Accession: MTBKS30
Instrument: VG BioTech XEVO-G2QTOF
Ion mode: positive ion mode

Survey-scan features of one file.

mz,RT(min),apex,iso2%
367.189,12.38,4.0e2,-
207.164,12.38,3.4e2,-
236.143,12.38,5.8e2,-
189.961,12.38,3.1e2,-
236.963,12.38,6.1e2,-
351.195,12.38,3.8e2,-
354.409,12.38,5.4e2,-
335.194,12.39,3.4e2,-
289.143,12.40,6.5e2,-
353.208,12.40,3.2e2,-
207.160,12.41,4.2e2,-
335.197,12.41,4.6e2,-
171.153,12.42,4.7e2,-
124.087,12.43,5.7e2,-
289.142,12.43,6.6e2,-
351.194,12.43,3.6e2,-
182.190,12.43,3.2e2,-
236.960,12.44,4.9e2,-
251.188,12.44,3.5e2,-
366.370,12.44,3.5e2,-
335.198,12.45,4.9e2,-
207.156,12.45,3.1e2,-
234.964,12.45,5.5e2,-
354.405,12.45,4.6e2,-
367.186,12.45,4.2e2,-
234.960,12.48,5.0e2,-
182.189,12.49,3.9e2,-
189.960,12.49,3.1e2,-
558.093,12.49,5.6e2,-
537.162,12.49,3.0e2,-
351.194,12.50,4.1e2,-
536.171,12.50,6.5e2,-
121.066,12.50,3.4e2,-
381.168,12.50,3.2e2,-
399.192,12.50,3.5e2,-
367.186,12.50,4.1e2,-
349.172,12.50,3.0e2,-
558.100,12.51,4.8e2,-
289.140,12.51,7.4e2,-
569.365,12.51,4.1e2,-
121.064,12.52,3.4e2,-
559.095,12.52,5.8e2,-
367.184,12.52,3.9e2,-
558.089,12.52,3.8e2,-
558.096,12.53,4.1e2,-
537.169,12.53,3.4e2,-
254.154,12.53,5.5e2,-
207.157,12.53,3.0e2,-
234.962,12.53,5.4e2,-
349.170,12.53,5.6e2,-
349.183,12.54,3.2e2,-
234.965,12.54,5.2e2,-
351.198,12.54,3.2e2,-
557.094,12.54,6.9e2,-
124.088,12.54,4.9e2,-
289.136,12.54,6.8e2,-
171.149,12.54,6.5e2,-
351.191,12.54,4.5e2,-
289.142,12.55,6.6e2,-
236.140,12.55,4.5e2,-
236.963,12.55,6.5e2,-
207.161,12.55,3.1e2,-
130.161,12.55,4.7e2,-
399.195,12.55,3.5e2,-
354.406,12.56,5.7e2,-
234.959,12.56,5.6e2,-
104.104,12.56,3.8e2,-
121.066,12.56,3.1e2,-
354.411,12.57,5.3e2,-
365.171,12.57,3.0e2,-
349.180,12.58,5.2e2,-
231.098,12.58,3.1e2,-
254.154,12.58,4.7e2,-
207.159,12.58,3.4e2,-
171.148,12.59,4.8e2,-
367.183,12.59,4.0e2,-
367.189,12.59,4.2e2,-
289.141,12.59,7.3e2,-
104.104,12.59,4.7e2,-
182.190,12.59,4.4e2,-
254.153,12.60,4.6e2,-
234.963,12.61,5.4e2,-
103.130,12.61,3.6e2,-
236.966,12.62,3.9e2,-
351.197,12.62,3.0e2,-
171.148,12.62,4.1e2,-
254.154,12.63,7.6e2,-
182.189,12.63,4.3e2,-
365.170,12.63,3.9e2,-
170.096,12.64,3.6e2,-
429.238,12.64,3.4e2,-
335.197,12.64,3.9e2,-
353.208,12.64,4.0e2,-
351.191,12.65,4.9e2,-
171.150,12.65,4.1e2,-
349.172,12.65,3.5e2,-
234.963,12.65,4.9e2,-
236.966,12.65,5.3e2,-
351.195,12.66,3.7e2,-
182.193,12.66,3.6e2,-
254.154,12.67,6.2e2,-
124.089,12.67,4.5e2,-
236.142,12.67,6.3e2,-
236.961,12.67,6.0e2,-
251.186,12.67,3.4e2,-
349.180,12.68,4.4e2,-
565.141,12.68,3.6e2,-
233.079,12.69,3.4e2,-
182.190,12.69,3.2e2,-
153.138,12.69,6.1e2,-
111.091,12.69,6.6e2,-
130.156,12.69,4.2e2,-
367.186,12.69,3.7e2,-
349.176,12.70,5.0e2,-
236.963,12.71,4.8e2,-
171.149,12.71,4.8e2,-
234.961,12.71,4.3e2,-
289.139,12.72,5.8e2,-
130.157,12.72,3.7e2,-
335.199,12.72,5.2e2,-
254.153,12.73,3.8e2,-
231.100,12.73,3.3e2,-
236.962,12.73,5.6e2,-
289.142,12.73,6.6e2,-
234.965,12.74,5.5e2,-
335.190,12.75,3.2e2,-
351.195,12.75,3.7e2,-
124.086,12.75,7.7e2,-
349.177,12.76,4.8e2,-
335.199,12.76,4.2e2,-
236.146,12.76,4.7e2,-
236.962,12.76,4.7e2,-
188.023,12.77,5.2e2,-
355.931,12.77,5.6e2,-
365.060,12.77,4.4e2,-
260.981,12.77,3.7e2,-
116.069,12.77,3.5e2,-
142.086,12.77,7.6e2,-
409.180,12.77,6.7e2,-
132.138,12.77,6.5e2,-
382.924,12.77,6.5e2,-
249.123,12.77,6.2e2,-
233.080,12.77,6.1e2,-
88.075,12.77,5.1e2,-
172.986,12.77,4.9e2,-
226.011,12.77,4.9e2,-
138.091,12.77,4.4e2,-
487.195,12.77,4.2e2,-
543.138,12.77,4.0e2,-
438.048,12.77,4.0e2,-
153.034,12.77,3.5e2,-
321.129,12.77,3.2e2,-
365.157,12.78,8.1e2,-
136.062,12.78,6.1e2,-
190.977,12.78,4.6e2,-
366.111,12.78,3.9e2,-
127.039,12.78,6.4e2,-
449.105,12.78,6.1e2,-
250.125,12.78,3.6e2,-
275.995,12.78,3.5e2,-
343.925,12.78,8.0e2,-
392.044,12.78,5.3e2,-
145.050,12.78,5.0e2,-
85.028,12.78,3.3e2,-
203.562,12.78,3.3e2,-
341.901,12.78,6.3e2,-
449.120,12.78,3.4e2,-
447.046,12.78,6.4e2,-
176.971,12.78,4.8e2,-
221.536,12.78,4.4e2,-
315.935,12.78,3.9e2,-
249.130,12.78,3.7e2,-
282.995,12.79,6.9e2,-
137.964,12.79,6.5e2,-
201.020,12.79,4.7e2,-
151.021,12.79,4.0e2,-
211.536,12.79,3.5e2,-
345.924,12.79,3.3e2,-
241.056,12.79,3.0e2,-
304.894,12.79,6.6e2,-
110.009,12.79,5.5e2,-
161.024,12.79,4.6e2,-
202.999,12.79,3.6e2,-
153.958,12.79,7.3e2,-
200.025,12.79,7.2e2,-
221.974,12.79,5.9e2,-
263.894,12.79,3.7e2,-
147.949,12.79,3.6e2,-
290.017,12.79,3.5e2,-
315.924,12.79,3.1e2,-
113.517,12.79,5.3e2,-
191.020,12.79,4.0e2,-
147.076,12.79,3.6e2,-
288.893,12.79,3.3e2,-
190.979,12.79,6.8e2,-
334.913,12.79,5.1e2,-
231.976,12.79,4.4e2,-
147.952,12.79,4.2e2,-
125.974,12.79,3.2e2,-
274.903,12.79,3.2e2,-
101.964,12.79,3.2e2,-
99.969,12.80,8.1e2,-
109.521,12.80,8.0e2,-
284.914,12.80,7.8e2,-
332.918,12.80,6.6e2,-
445.043,12.80,5.5e2,-
196.997,12.80,5.1e2,-
92.004,12.80,5.1e2,-
89.008,12.80,4.5e2,-
295.881,12.80,4.5e2,-
304.923,12.80,3.2e2,-
343.925,12.80,4.4e2,-
125.968,12.80,4.3e2,-
331.046,12.80,3.8e2,-
250.868,12.80,3.4e2,-
92.503,12.80,6.7e2,-
138.982,12.80,6.3e2,-
226.010,12.80,5.0e2,-
100.509,12.80,4.5e2,-
108.022,12.80,3.6e2,-
168.001,12.80,3.4e2,-
286.905,12.80,3.1e2,-
165.984,12.80,6.2e2,-
89.507,12.80,6.1e2,-
98.961,12.80,5.5e2,-
144.986,12.80,5.1e2,-
182.021,12.80,4.8e2,-
149.987,12.80,4.2e2,-
291.978,12.80,3.1e2,-
289.984,12.80,5.3e2,-
203.973,12.80,4.6e2,-
145.980,12.80,3.2e2,-
224.990,12.80,5.3e2,-
158.000,12.80,3.9e2,-
132.036,12.80,3.1e2,-
102.034,12.81,6.9e2,-
125.986,12.81,6.9e2,-
284.909,12.81,6.5e2,-
180.004,12.81,5.9e2,-
89.505,12.81,5.6e2,-
81.519,12.81,3.8e2,-
183.980,12.81,3.0e2,-
92.005,12.81,4.9e2,-
196.994,12.81,4.7e2,-
167.995,12.81,3.9e2,-
186.957,12.81,3.2e2,-
174.956,12.81,5.7e2,-
354.931,12.81,3.6e2,-
176.952,12.81,5.4e2,-
258.913,12.82,6.2e2,-
236.958,12.82,4.4e2,-
181.985,12.82,4.6e2,-
125.964,12.82,3.8e2,-
160.982,12.83,4.6e2,-
183.962,12.83,3.3e2,-
188.958,12.83,3.8e2,-
354.933,12.83,3.2e2,-
313.906,12.83,3.7e2,-
170.963,12.83,3.1e2,-
286.908,12.83,3.0e2,-
144.981,12.84,4.0e2,-
130.011,12.84,3.5e2,-
143.982,12.84,3.7e2,-
140.954,12.84,3.5e2,-
284.914,12.85,4.0e2,-
169.977,12.86,8.5e2,-
125.965,12.86,4.5e2,-
202.949,12.86,3.4e2,-
180.005,12.86,3.2e2,-
130.492,12.86,4.3e2,-
89.508,12.86,5.5e2,-
115.966,12.86,4.9e2,-
143.039,12.87,3.4e2,-
149.930,12.87,3.2e2,-
241.888,12.87,3.4e2,-
108.961,12.88,5.1e2,-
178.988,12.88,5.0e2,-
183.964,12.88,4.7e2,-
150.990,12.88,3.1e2,-
106.086,12.88,3.4e2,-
147.930,12.88,3.2e2,-
140.951,12.88,6.5e2,-
130.490,12.88,5.5e2,-
181.980,12.88,3.5e2,-
151.978,12.88,3.5e2,-
200.971,12.88,3.4e2,-
166.986,12.88,3.3e2,-
130.008,12.89,4.6e2,-
176.952,12.89,5.5e2,-
154.964,12.89,5.1e2,-
172.955,12.89,7.5e2,-
183.959,12.89,3.6e2,-
127.972,12.89,3.3e2,-
224.992,12.89,3.2e2,-
172.958,12.90,6.0e2,-
258.911,12.90,3.7e2,-
354.840,12.91,4.1e2,-
137.962,12.91,3.1e2,-
243.882,12.91,3.4e2,-
258.882,12.92,3.5e2,-
353.835,12.92,3.3e2,-
160.982,12.92,5.7e2,-
341.807,12.92,5.4e2,-
354.846,12.92,3.5e2,-
253.910,12.92,3.5e2,-
249.913,12.92,6.5e2,-
213.891,12.92,4.9e2,-
258.886,12.93,4.8e2,-
258.909,12.93,3.3e2,-
213.888,12.93,3.9e2,-
255.921,12.93,3.4e2,-
186.954,12.93,4.7e2,-
146.980,12.94,3.4e2,-
253.907,12.94,3.3e2,-
125.962,12.94,3.6e2,-
144.981,12.94,7.2e2,-
213.886,12.94,3.6e2,-
140.994,12.94,3.1e2,-
156.990,12.95,5.1e2,-
137.965,12.95,3.1e2,-
202.951,12.95,5.6e2,-
144.984,12.95,5.5e2,-
186.954,12.96,5.4e2,-
113.017,12.96,4.0e2,-
242.887,12.96,4.2e2,-
115.959,12.96,3.4e2,-
181.975,12.96,4.0e2,-
186.957,12.96,7.0e2,-
112.518,12.96,4.5e2,-
141.983,12.96,4.4e2,-
130.008,12.97,5.3e2,-
254.921,12.97,3.8e2,-
146.977,12.97,3.2e2,-
181.978,12.98,4.8e2,-
90.008,13.00,3.2e2,-
193.929,13.00,3.9e2,-
199.986,13.01,4.2e2,-
97.968,13.01,4.4e2,-
140.994,13.01,3.6e2,-
96.961,13.01,3.3e2,-
172.955,13.01,3.8e2,-
113.015,13.01,3.7e2,-
254.918,13.01,3.0e2,-
183.985,13.01,3.0e2,-
202.951,13.01,6.4e2,-
143.960,13.02,3.6e2,-
156.964,13.02,3.1e2,-
154.966,13.02,8.0e2,-
186.984,13.02,5.3e2,-
167.998,13.02,4.3e2,-
183.988,13.02,4.3e2,-
90.507,13.03,5.5e2,-
223.987,13.03,5.0e2,-
142.959,13.03,3.4e2,-
97.970,13.04,3.4e2,-
159.961,13.04,4.3e2,-
159.967,13.04,5.5e2,-
195.996,13.05,5.7e2,-
141.982,13.05,3.3e2,-
109.022,13.05,4.6e2,-
172.957,13.05,3.1e2,-
180.990,13.06,4.3e2,-
114.969,13.06,3.2e2,-
111.984,13.06,5.1e2,-
183.986,13.06,4.8e2,-
199.987,13.07,5.0e2,-
193.929,13.07,4.8e2,-
181.978,13.08,3.7e2,-
137.989,13.08,3.1e2,-
111.522,13.08,3.7e2,-
167.996,13.08,3.3e2,-
114.969,13.09,3.2e2,-
193.933,13.09,3.3e2,-
219.926,13.10,3.6e2,-
195.994,13.10,5.9e2,-
156.962,13.10,3.5e2,-
90.006,13.10,3.3e2,-
142.962,13.11,5.4e2,-
157.999,13.11,3.3e2,-
241.881,13.12,4.6e2,-
193.928,13.12,4.1e2,-
183.986,13.13,4.0e2,-
139.989,13.13,3.6e2,-
96.963,13.13,4.8e2,-
158.003,13.13,5.9e2,-
195.993,13.14,4.3e2,-
90.507,13.14,3.7e2,-
169.980,13.14,7.0e2,-
156.966,13.15,4.8e2,-
195.990,13.15,3.4e2,-
182.962,13.15,6.0e2,-
139.986,13.15,4.1e2,-
158.004,13.17,4.6e2,-
130.007,13.17,3.1e2,-
169.963,13.17,3.5e2,-
156.964,13.17,4.4e2,-
114.970,13.17,4.0e2,-
241.885,13.17,6.0e2,-
143.959,13.18,6.3e2,-
183.987,13.18,3.7e2,-
